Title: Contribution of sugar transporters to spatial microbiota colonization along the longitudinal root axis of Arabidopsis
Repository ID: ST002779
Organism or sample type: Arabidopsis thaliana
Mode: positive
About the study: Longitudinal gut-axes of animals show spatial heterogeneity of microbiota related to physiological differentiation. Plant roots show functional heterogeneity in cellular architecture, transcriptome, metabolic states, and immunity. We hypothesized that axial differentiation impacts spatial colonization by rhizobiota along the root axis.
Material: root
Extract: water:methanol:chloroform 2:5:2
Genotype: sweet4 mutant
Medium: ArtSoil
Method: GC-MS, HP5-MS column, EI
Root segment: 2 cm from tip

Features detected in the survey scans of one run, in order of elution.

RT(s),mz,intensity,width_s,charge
505,115.0,6.0e3,2,-
505,160.0,1.2e3,2,-
505,104.0,1.7e3,3,-
506,113.0,3.4e3,2,-
507,116.0,4.1e3,3,-
507,84.1,3.0e3,2,-
507,85.1,1.1e4,2,-
507,71.1,8.0e3,3,-
507,99.1,3.3e3,2,-
507,141.1,2.2e3,2,-
507,132.0,9.5e3,2,-
507,145.0,3.3e3,1,-
507,157.0,2.0e3,2,-
507,155.1,1.5e3,2,-
508,129.0,5.8e3,2,-
508,173.0,1.2e3,2,-
508,67.0,2.9e3,3,-
509,228.0,6.8e3,1,1
509,125.0,2.5e3,2,-
509,98.1,3.6e3,2,-
509,70.1,4.1e3,2,-
509,68.0,1.2e3,3,-
510,211.0,2.2e3,2,1
510,194.9,1.2e3,2,-
510,171.1,3.8e3,2,1
510,205.0,1.4e3,1,-
511,186.0,2.2e3,2,1
514,133.0,7.9e3,2,-
514,262.1,4.1e3,1,-
514,101.0,3.3e3,2,-
514,114.0,2.7e3,1,-
514,102.0,2.2e3,2,-
514,263.0,1.4e3,1,-
514,188.0,1.3e3,2,-
514,172.0,2.4e3,2,-
514,144.0,1.6e3,2,-
514,189.0,1.5e3,2,-
515,259.0,3.0e3,2,1
515,180.0,2.7e3,2,-
516,201.1,1.3e3,2,-
517,232.1,1.3e3,1,-
517,258.1,1.5e3,1,-
518,173.0,5.5e3,2,-
518,128.0,4.5e3,2,-
518,156.1,4.3e3,1,-
518,99.0,4.4e3,2,-
518,155.1,2.9e3,2,-
518,97.0,2.7e3,3,-
518,98.0,2.1e3,3,-
518,82.0,1.7e3,3,-
518,68.0,1.3e3,2,-
519,84.0,6.0e3,2,-
519,217.1,4.2e3,2,-
519,293.1,2.9e3,1,1
519,92.0,2.1e3,3,-
519,112.0,2.0e3,3,-
519,89.0,1.1e4,2,-
519,204.1,1.1e4,1,-
519,203.1,9.9e3,2,-
519,129.0,9.3e3,2,-
519,101.0,6.9e3,2,-
519,113.0,6.5e3,2,-
519,93.0,3.1e3,2,-
519,100.0,3.0e3,3,-
519,171.0,1.8e3,2,-
519,359.0,1.7e3,2,1
519,239.0,1.1e4,2,1
519,145.0,1.1e4,2,-
519,120.0,1.0e4,2,-
519,104.0,1.0e4,2,-
519,116.0,1.0e4,2,-
519,70.0,8.1e3,2,-
519,175.0,7.9e3,2,-
519,102.0,5.9e3,2,-
519,287.0,5.7e3,1,1
519,373.1,4.8e3,2,1
519,237.0,3.9e3,1,-
519,108.9,3.1e3,2,-
519,159.0,3.1e3,2,-
519,96.0,2.9e3,3,-
519,143.0,2.9e3,2,-
519,108.0,2.0e3,2,-
519,296.2,1.9e3,1,-
519,95.0,1.9e3,2,-
519,161.9,1.8e3,2,-
519,185.0,1.6e3,3,-
519,187.0,1.2e3,2,-
519,65.0,1.1e3,5,-
519,165.9,7.2e3,1,-
519,297.1,6.9e3,1,-
519,161.0,6.6e3,2,-
519,176.0,6.3e3,1,-
519,91.0,6.2e3,2,-
519,89.8,5.0e3,2,-
519,106.0,4.7e3,2,-
519,387.1,3.7e3,1,1
519,88.0,3.0e3,2,-
519,252.0,3.0e3,1,-
519,83.0,2.6e3,3,-
519,295.0,2.1e3,1,-
519,281.0,2.1e3,2,-
519,114.0,1.7e3,2,-
519,111.0,1.6e3,3,-
519,311.0,1.6e3,1,-
519,81.0,1.6e3,5,-
519,312.1,1.4e3,1,-
519,144.1,1.2e3,1,-
519,238.0,1.2e3,1,-
520,215.0,1.2e3,2,-
520,265.0,1.1e3,2,-
520,280.0,1.4e3,2,-
522,224.0,3.2e3,2,-
522,175.0,3.1e3,2,-
522,254.1,2.6e3,2,-
522,238.0,1.9e3,2,-
522,217.0,1.7e3,2,-
522,286.0,1.9e3,1,1
523,144.1,4.4e3,2,-
523,142.0,1.5e3,2,-
524,101.0,6.3e3,2,-
524,116.0,4.2e3,2,-
524,129.0,7.7e3,1,-
524,85.1,4.3e3,2,-
524,157.0,1.5e3,1,-
524,172.0,1.4e3,3,-
524,156.0,1.3e3,2,-
524,113.0,2.1e3,2,-
524,145.0,1.3e3,3,-
525,164.9,1.5e3,2,-
525,171.0,8.0e3,2,-
525,181.0,6.1e3,2,1
525,154.9,4.6e3,2,-
525,163.0,2.6e3,2,1
525,143.0,2.4e3,2,-
525,136.9,1.8e3,2,-
526,228.0,1.3e3,1,-
526,83.1,2.5e3,2,-
526,198.0,2.0e3,2,-
527,211.1,5.3e3,2,1
527,265.0,1.9e3,2,1
527,280.0,1.3e3,1,-
527,68.0,2.7e3,2,-
527,236.0,1.9e3,1,1
527,252.0,1.2e3,2,-
527,195.0,1.3e3,2,-
527,224.0,1.3e3,2,-
527,152.9,1.2e3,2,-
528,185.0,1.7e3,3,-
528,341.0,2.6e3,2,1
528,429.0,1.3e3,1,-
529,231.1,6.9e3,1,1
530,136.0,6.8e3,1,1
530,106.0,4.7e3,2,-
531,116.0,1.2e3,2,-
531,129.0,2.4e3,2,-
531,173.0,2.2e3,2,-
532,218.1,3.8e3,1,-
532,219.1,2.0e3,1,-
532,221.0,1.2e3,1,-
532,100.0,3.3e3,2,-
533,183.0,1.2e3,2,-
534,143.0,1.9e3,2,-
535,142.0,6.3e3,1,-
535,429.0,1.3e3,1,1
536,341.0,2.0e3,2,-
536,156.1,2.7e3,1,-
536,85.1,3.3e3,2,-
540,201.0,1.7e3,1,1
540,117.0,8.2e3,2,-
540,203.0,1.4e3,2,-
540,112.0,4.3e3,1,-
540,256.0,3.6e3,1,1
540,162.0,2.5e3,1,-
540,145.0,1.4e3,3,-
541,86.0,5.5e3,2,-
541,100.0,4.2e3,2,-
541,276.1,2.5e3,2,-
541,250.0,1.4e3,2,1
541,248.1,9.8e3,2,-
541,249.1,3.2e3,2,-
542,172.0,7.8e3,1,-
542,129.0,4.7e3,2,-
542,173.0,4.0e3,2,-
542,116.0,3.0e3,2,-
542,150.0,2.7e3,3,-
542,218.0,2.1e3,2,-
542,61.0,2.4e3,2,-
542,183.0,4.3e3,1,-
542,108.9,1.9e3,2,-
543,156.1,2.6e3,2,-
543,111.0,1.6e3,2,-
543,68.0,1.6e3,2,-
543,217.0,2.0e3,2,-
543,66.9,2.1e3,21,-
545,98.0,2.0e3,2,-
545,175.0,1.3e3,2,-
545,431.1,1.0e4,1,1
545,191.0,2.4e3,2,-
545,310.9,1.6e3,2,1
545,250.9,1.2e3,2,-
